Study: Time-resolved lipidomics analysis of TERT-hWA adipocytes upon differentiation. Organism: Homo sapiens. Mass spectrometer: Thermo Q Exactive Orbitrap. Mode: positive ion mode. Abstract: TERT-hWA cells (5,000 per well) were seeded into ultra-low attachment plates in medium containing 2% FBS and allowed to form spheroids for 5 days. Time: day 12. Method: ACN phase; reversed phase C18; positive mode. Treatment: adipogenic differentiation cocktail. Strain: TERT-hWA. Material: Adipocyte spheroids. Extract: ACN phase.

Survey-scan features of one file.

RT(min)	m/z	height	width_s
8.74	732.4566	1.4e5	13
8.74	821.5109	1.3e5	27
8.74	922.5006	1.3e5	13
8.74	785.5835	8.9e4	11
8.74	768.4947	8.4e4	19
8.74	990.4878	8.1e4	11
8.74	800.4430	7.7e4	11
8.74	777.5383	7.1e4	13
8.74	404.4101	5.0e4	24
8.74	294.1916	4.4e4	35
8.74	295.1155	3.8e4	112
8.74	330.3004	3.6e4	35
8.74	294.2642	3.5e4	77
8.79	569.5417	7.7e4	11
8.79	778.5370	7.6e4	43
8.79	844.4833	7.0e4	11
8.79	763.5368	6.6e4	11
8.79	390.2493	4.7e4	208
8.79	380.2799	4.7e4	238
8.79	308.2071	3.3e4	45
8.79	297.1312	3.3e4	37
8.79	326.2687	2.7e4	29
8.83	364.2336	5.6e4	238
8.83	329.1574	5.6e4	232
8.83	286.2743	4.0e4	69
8.83	339.2890	3.8e4	27
8.83	328.2483	3.6e4	107
8.83	292.2122	2.9e4	43
8.88	878.5759	1.0e5	11
8.88	375.0667	3.1e4	29
8.92	792.5760	1.7e5	19
8.92	603.4053	8.3e4	13
8.92	481.4733	6.4e4	24
8.92	625.3869	6.3e4	11
8.92	341.1575	5.0e4	232
8.92	797.5306	4.7e4	11
8.92	775.5488	4.7e4	13
8.92	526.5315	3.4e4	11
8.97	648.4634	8.2e4	11
8.97	295.2268	4.9e4	235
8.97	372.8822	3.0e4	19
8.97	281.1651	2.9e4	32
8.97	278.1315	2.9e4	35
9.01	352.2483	3.6e4	163
9.01	262.2532	2.9e4	24
9.01	367.1732	2.8e4	16
9.05	880.5919	1.6e5	13
9.05	499.2894	5.4e4	16
9.05	803.5425	4.8e4	85
9.05	802.5365	4.2e4	19
9.05	400.8280	3.8e4	40
9.05	408.3323	2.8e4	24
9.10	577.5198	1.4e5	16
9.10	859.5317	1.4e5	16
9.10	793.5409	6.3e4	11
9.10	400.9034	3.9e4	53
9.10	327.1783	3.8e4	147
9.10	348.3474	3.8e4	29
9.14	837.5495	1.1e5	13
9.14	399.1784	4.3e4	232
9.14	339.1418	3.9e4	158
9.14	440.8697	3.6e4	29
9.14	317.1362	3.1e4	27
9.19	764.5243	4.5e4	13
9.19	752.7910	3.6e4	45
9.19	377.3268	3.4e4	32
9.19	431.2384	3.2e4	27
9.19	374.2541	3.2e4	35
9.23	924.2711	1.6e5	11
9.23	909.5469	6.8e4	11
9.23	692.5233	6.4e4	19
9.23	688.5252	5.7e4	61
9.23	691.4854	4.3e4	11
9.23	408.9184	4.2e4	69
9.23	325.1627	4.2e4	222
9.23	428.8389	3.4e4	51
9.23	276.8787	3.1e4	40
9.23	444.4052	2.9e4	16
9.23	265.1428	2.8e4	29
9.23	582.8634	2.8e4	21
9.28	745.5581	1.1e5	29
9.28	652.4498	7.4e4	11
9.28	350.9872	4.6e4	97
9.28	629.3722	4.1e4	13
9.28	369.1889	4.0e4	93
9.28	538.8004	3.3e4	32
9.28	273.1389	3.0e4	29
9.28	385.1538	2.9e4	24
9.32	286.9075	6.2e4	347
9.32	818.7817	4.4e4	48
9.32	776.8067	4.4e4	67
9.32	323.1468	3.9e4	192
9.36	624.8481	2.1e5	294
9.36	766.5615	6.8e4	13
9.36	788.5444	6.8e4	32
9.36	416.8130	2.9e4	37
9.41	559.4342	1.3e5	11
9.41	714.5076	1.1e5	45
9.41	760.2014	7.1e4	13
9.41	719.5712	6.2e4	21
9.41	651.8674	5.2e4	283
9.41	284.8701	4.5e4	48
9.41	719.8547	3.5e4	48
9.41	468.8156	3.4e4	40
9.41	470.8126	3.1e4	32
9.45	832.5861	1.4e5	21
9.45	784.5112	1.1e5	19
9.45	261.1102	5.9e4	238
9.45	806.4934	5.5e4	19
9.45	714.5437	5.4e4	38
9.45	886.7697	3.7e4	27
9.45	330.1702	3.4e4	51
9.50	592.4582	1.7e5	11
9.50	572.4890	1.3e5	16
9.50	735.4630	1.2e5	11
9.50	780.5202	1.2e5	13
9.50	646.4818	9.0e4	19
9.50	565.3876	7.1e4	11
9.50	666.6043	4.8e4	19
9.50	460.3064	3.8e4	32
9.50	468.8906	3.3e4	51
9.54	640.5881	7.5e4	22
9.54	690.5422	6.9e4	27
9.54	363.9301	6.0e4	318
9.54	709.8258	4.2e4	51
9.54	812.5457	3.8e4	11
9.54	316.1755	3.1e4	27
9.59	770.8517	1.2e5	265
9.59	728.2664	6.5e4	11
9.59	684.8039	4.6e4	48
9.59	762.8205	4.4e4	54
9.59	283.2260	3.8e4	112
9.59	399.2504	3.7e4	43
9.59	964.7863	3.5e4	45
9.63	716.5580	8.4e4	35
9.63	583.8798	7.1e4	286
9.63	384.2080	6.6e4	206
9.63	264.9286	6.1e4	304
9.63	896.7981	5.3e4	238
9.63	295.1519	4.3e4	219
9.63	360.8508	4.2e4	51
9.63	567.8924	3.5e4	56
9.63	271.1535	3.5e4	16
9.63	337.2348	3.4e4	48
9.68	327.1418	5.4e4	230
9.68	348.9904	4.9e4	171
9.68	790.5398	4.5e4	11
9.68	352.1030	3.8e4	51
9.68	297.1311	3.6e4	14
9.68	375.0666	3.3e4	13
9.68	373.0697	3.0e4	11
9.72	252.9975	4.3e4	147
9.72	781.6435	4.2e4	32
9.72	546.3438	3.8e4	144
9.72	411.1725	3.6e4	182
9.72	319.2242	3.4e4	14
9.77	299.1469	5.6e4	166
9.77	278.2693	3.6e4	241
9.81	748.5286	1.6e5	19
9.81	702.5412	1.0e5	38
9.81	964.5884	6.4e4	13
9.81	376.2332	5.7e4	118
9.81	615.4877	4.5e4	249
9.81	300.1809	4.2e4	208
9.86	732.6606	1.3e5	24
9.86	796.5070	9.6e4	13
9.86	779.5442	8.6e4	22
9.86	825.5674	8.5e4	11
9.86	872.5370	8.5e4	19
9.86	744.4936	8.1e4	13
9.86	729.0547	7.1e4	13
9.86	907.5004	6.5e4	16
9.86	288.9554	5.9e4	126
9.86	861.5315	5.6e4	13
9.86	811.5929	5.2e4	13
9.86	691.5459	5.0e4	27
9.86	420.2602	4.4e4	281
9.86	283.1752	4.0e4	27
9.86	311.1846	3.9e4	19
9.90	839.5113	2.0e5	24
9.90	793.5445	1.7e5	22
9.90	834.6006	1.5e5	24
9.90	776.6044	1.3e5	16
9.90	746.5921	1.3e5	16
9.90	1026.4852	1.3e5	24
9.90	880.4823	1.2e5	30
9.90	759.6271	1.1e5	16
9.90	896.6046	1.0e5	19
9.90	852.5029	9.6e4	16
9.90	948.4675	9.0e4	24
9.90	823.0245	8.1e4	11
9.90	517.4261	6.7e4	35
9.90	793.0537	6.1e4	11
9.90	1016.4548	6.0e4	19
9.90	359.2409	5.7e4	99
9.95	958.4989	1.9e5	24
9.95	732.4475	1.9e5	22
9.95	830.5658	1.7e5	24
9.95	740.0436	1.6e5	19
9.95	1120.3094	1.3e5	16
9.95	838.4963	1.2e5	22
9.95	856.5168	9.7e4	11
9.95	874.4858	8.0e4	16
9.95	1094.4703	6.5e4	22
9.95	601.4723	4.4e4	43
9.95	252.1807	4.2e4	35
9.95	285.2426	3.4e4	27
9.99	788.5231	1.6e5	22
9.99	792.5501	1.6e5	16
9.99	729.5923	9.3e4	22
9.99	828.4722	7.9e4	16
9.99	896.4612	4.5e4	24
9.99	258.1703	4.2e4	284
9.99	443.3346	4.0e4	24
10.04	760.4850	1.3e5	19
10.08	870.4456	1.7e5	16
10.08	784.4857	1.2e5	14
10.08	745.0063	1.0e5	11
10.08	664.4927	8.0e4	22
10.08	549.4881	8.0e4	11
10.08	660.4969	5.8e4	11
10.08	400.2332	3.9e4	105
10.08	316.1753	3.8e4	22
10.13	938.4316	1.0e5	14
10.13	792.4279	7.5e4	11
10.13	539.4073	5.0e4	30
10.13	391.1072	4.5e4	22
10.13	360.2380	4.4e4	19
10.17	999.2893	1.3e5	11
10.17	722.5561	1.2e5	14
10.17	304.2122	5.7e4	808
10.17	352.2336	5.5e4	767
10.17	300.2534	5.0e4	27
10.17	327.1415	4.6e4	24
10.17	408.3105	4.2e4	14
10.17	591.4014	3.5e4	11
10.22	998.2890	1.2e5	11
10.22	686.5555	7.4e4	73
10.22	285.1311	6.0e4	281
10.22	364.2332	4.7e4	49
10.22	328.3209	4.7e4	16
10.22	390.2487	4.0e4	24
10.22	271.1531	4.0e4	24
10.22	283.1902	4.0e4	38
10.22	406.3293	3.7e4	22
10.26	774.5420	6.3e4	11
10.26	828.8108	4.8e4	16
10.26	349.0603	4.7e4	13
10.26	576.4995	4.2e4	14
10.26	415.1860	4.1e4	24
10.26	414.3129	3.9e4	14
10.31	313.1621	6.6e4	356
10.31	407.2829	5.7e4	205
10.31	348.9900	4.9e4	35
10.31	583.8804	4.8e4	14
10.31	329.1572	4.8e4	24
10.31	562.8175	4.7e4	16
10.31	560.4227	4.6e4	24
10.31	380.2798	4.6e4	11
10.31	548.8286	4.4e4	27
10.35	748.5279	2.0e5	14
10.35	651.8660	4.7e4	19
10.35	499.9051	4.6e4	19
10.35	325.1622	4.3e4	22
10.35	640.8330	4.2e4	19
10.35	303.2894	3.9e4	24
10.35	404.2643	3.8e4	27
10.40	258.2067	4.8e4	492
10.40	750.7944	3.9e4	11
10.44	685.5515	1.6e5	65
10.44	1105.5074	7.5e4	16
10.44	411.1723	5.9e4	113
10.44	271.2268	4.9e4	51
10.49	810.0884	2.0e5	16
10.49	842.5773	2.0e5	22
10.49	753.7250	1.8e5	22
10.49	706.5905	1.8e5	24
10.49	736.6066	1.6e5	19
10.49	1151.8959	1.5e5	14
10.49	901.5437	1.4e5	24
10.49	895.5484	1.1e5	24
10.49	877.5760	9.9e4	16
10.49	764.1015	9.8e4	16
10.49	753.4829	9.7e4	22
10.49	1115.5345	9.6e4	22
10.49	698.5150	8.7e4	16
10.49	778.0717	8.7e4	16
10.49	553.4225	7.4e4	41
10.49	727.5700	5.4e4	16
10.49	316.2485	4.3e4	254
10.53	860.5704	1.9e5	24
10.53	775.0939	1.7e5	16
10.53	1047.5486	1.6e5	24
10.53	859.5613	1.3e5	16
10.53	873.5681	1.1e5	19
10.53	969.5303	1.0e5	19
10.53	490.4263	9.9e4	16
10.53	531.4410	7.7e4	38
10.53	945.5632	7.7e4	11
10.53	734.2181	6.8e4	19
10.53	912.0682	6.8e4	11
10.53	562.5424	6.7e4	11
10.53	874.5600	5.4e4	14
10.53	773.2188	4.5e4	14
10.58	492.4425	1.3e5	14
10.58	739.5482	7.2e4	43
10.58	385.2350	6.5e4	41
10.58	546.3429	4.9e4	46
10.62	513.3709	1.4e5	11
10.62	299.1468	5.4e4	41
10.67	744.4946	1.2e5	14
10.67	772.5252	1.1e5	19
10.67	710.5606	1.1e5	11
10.67	717.5920	1.1e5	30
10.67	576.4992	6.8e4	11
10.67	341.1573	5.7e4	43
10.67	281.1650	4.0e4	113
10.71	561.4491	1.2e5	16
10.71	393.2882	1.0e5	76
10.71	690.5425	8.3e4	35
10.71	768.4901	7.8e4	11
10.71	296.2432	5.0e4	46
10.71	328.3213	4.9e4	311
10.76	746.5101	2.0e5	14
10.76	572.4890	1.0e5	14
10.76	767.6278	6.6e4	14
10.76	462.1471	6.4e4	162
10.76	253.2163	5.7e4	105
10.76	739.2282	5.5e4	22
10.76	330.1700	4.4e4	62
10.80	663.5132	2.0e5	11
10.80	708.5635	1.9e5	11
10.80	680.5421	1.8e5	13
10.80	745.4947	1.6e5	14
10.80	796.5269	1.4e5	13
10.80	777.5665	1.2e5	16
10.80	786.4631	1.1e5	14
10.80	854.4489	9.5e4	11
10.80	825.5252	6.8e4	11
10.80	556.4940	6.5e4	11
10.80	276.1194	5.3e4	175
10.85	721.5079	1.8e5	16
10.85	792.6057	1.7e5	13
10.85	753.4234	1.3e5	22
10.85	963.5876	5.9e4	11
10.85	271.1531	4.4e4	16
10.89	1075.7137	2.0e5	16
10.89	580.4947	7.8e4	16
10.89	562.8181	4.8e4	24
10.94	585.4499	1.0e5	16
10.94	608.5258	1.0e5	19
10.94	668.6196	6.9e4	27
10.94	692.5591	6.7e4	24
10.94	422.3848	4.4e4	22
10.94	286.2742	4.0e4	30
10.98	730.5755	9.6e4	54
10.98	670.1524	7.2e4	13
10.98	684.8041	4.4e4	32
11.07	740.5570	9.1e4	32
11.07	359.2543	5.0e4	244
11.07	296.2436	4.8e4	126
11.07	762.8207	3.9e4	24
11.12	318.2279	6.0e4	475
11.12	708.8206	4.3e4	32
11.21	550.2184	2.0e5	13
11.21	373.1397	4.6e4	231
11.25	560.4716	1.5e5	13
11.25	876.5699	9.8e4	27
11.25	518.5154	7.4e4	16
11.25	378.3582	6.3e4	371
11.25	576.5570	6.2e4	16
11.25	303.2898	4.6e4	134
11.25	278.2693	4.3e4	16
11.25	312.2530	4.0e4	29
11.25	316.1755	3.8e4	21
11.30	532.4403	2.0e5	13
11.30	560.5022	1.6e5	11
11.30	538.5202	1.5e5	11
11.30	766.5360	1.4e5	19
11.30	553.3700	6.3e4	11
11.30	284.1862	4.3e4	169
11.34	918.5434	1.3e5	27
11.34	986.5300	6.0e4	29
11.34	393.2881	5.0e4	13
11.34	771.5732	4.4e4	16
11.34	455.3142	4.3e4	118
11.34	560.4241	4.0e4	29
11.34	377.3266	3.7e4	19
11.34	406.2441	3.6e4	27
11.39	760.5144	1.8e5	29
11.39	840.5262	8.2e4	24
11.39	783.0705	7.5e4	16
11.39	760.6784	6.2e4	24
11.39	779.5799	5.4e4	21
11.39	390.2492	4.6e4	51
11.43	760.5287	1.7e5	27
11.43	798.5409	1.2e5	24
11.43	760.4932	6.1e4	24
11.43	832.5844	5.1e4	13
11.43	360.3112	4.4e4	134
